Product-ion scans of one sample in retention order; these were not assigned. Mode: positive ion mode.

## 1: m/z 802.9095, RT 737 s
mz <- c(349.3073, 497.3932, 498.4061, 523.4214, 545.4044, 551.6082, 798.6321, 799.6273, 800.6237, 800.7292)
intensity <- c(23, 100, 26, 45, 45, 30, 44, 88, 65, 35)

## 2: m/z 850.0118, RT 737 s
mz <- c(310.3846, 497.3986, 523.4210, 779.7023, 780.7086, 781.7094, 781.8792, 782.7275, 846.8060, 847.7779)
intensity <- c(7, 13, 10, 48, 39, 16, 8, 14, 10, 100)

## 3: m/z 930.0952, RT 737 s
mz <- c(341.2756, 584.3622, 759.6884, 759.8069, 761.6938, 797.6251, 798.6158, 865.6226, 927.8679, 927.9204)
intensity <- c(13, 10, 12, 10, 13, 100, 32, 10, 26, 13)

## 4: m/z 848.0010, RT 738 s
mz <- c(231.1685, 497.4826, 588.6764, 779.8399, 780.8459, 781.8470, 843.8837, 845.0102, 845.9562, 846.0118)
intensity <- c(21, 26, 16, 100, 58, 31, 16, 27, 19, 17)

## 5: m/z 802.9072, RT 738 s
mz <- c(146.1676, 313.3855, 497.4811, 545.4998, 798.7693, 799.7657, 799.8744, 800.6965, 800.7709, 800.9788)
intensity <- c(39, 36, 31, 23, 20, 100, 27, 16, 47, 16)

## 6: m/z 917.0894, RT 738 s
mz <- c(551.4592, 552.4669, 553.4705, 607.4666, 639.5087, 753.8267, 779.8375, 780.8459, 781.8560, 830.8625)
intensity <- c(100, 85, 34, 27, 24, 35, 62, 69, 18, 33)

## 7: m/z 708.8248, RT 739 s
mz <- c(439.3608, 495.4412, 496.4353, 551.5271, 552.5249, 608.6081, 663.6907, 664.6892, 706.0675, 706.7380)
intensity <- c(22, 100, 35, 43, 18, 19, 50, 42, 21, 24)

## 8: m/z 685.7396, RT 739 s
mz <- c(683.5561)
intensity <- c(100)

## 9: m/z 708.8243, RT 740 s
mz <- c(439.2821, 495.3569, 496.3560, 551.4265, 552.4276, 607.5010, 608.5021, 663.5743, 664.5746, 706.6156)
intensity <- c(27, 100, 22, 49, 19, 18, 11, 66, 20, 13)

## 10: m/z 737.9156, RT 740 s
mz <- c(142.9625, 148.1386, 149.1552, 291.2454, 474.4636, 691.1851, 692.1062, 734.6646, 735.6211, 735.6755)
intensity <- c(41, 43, 36, 36, 88, 40, 36, 37, 45, 100)

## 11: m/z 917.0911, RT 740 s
mz <- c(257.1461, 551.3670, 552.3655, 553.3666, 579.3604, 607.3727, 639.3969, 779.7007, 780.7094, 914.8495)
intensity <- c(52, 85, 44, 38, 18, 15, 21, 100, 46, 19)

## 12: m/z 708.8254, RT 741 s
mz <- c(439.2016, 440.2011, 495.2648, 496.2690, 551.3259, 552.3292, 607.3883, 663.4539, 664.4573, 665.4603)
intensity <- c(20, 11, 100, 30, 42, 19, 17, 87, 46, 11)

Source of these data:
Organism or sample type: Cyanobacteria
Mass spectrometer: maXis
Preparation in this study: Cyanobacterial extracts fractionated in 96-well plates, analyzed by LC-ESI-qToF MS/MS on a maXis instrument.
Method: LC-ESI-qToF MS/MS, maXis
Title: Cyanobacteria
Repository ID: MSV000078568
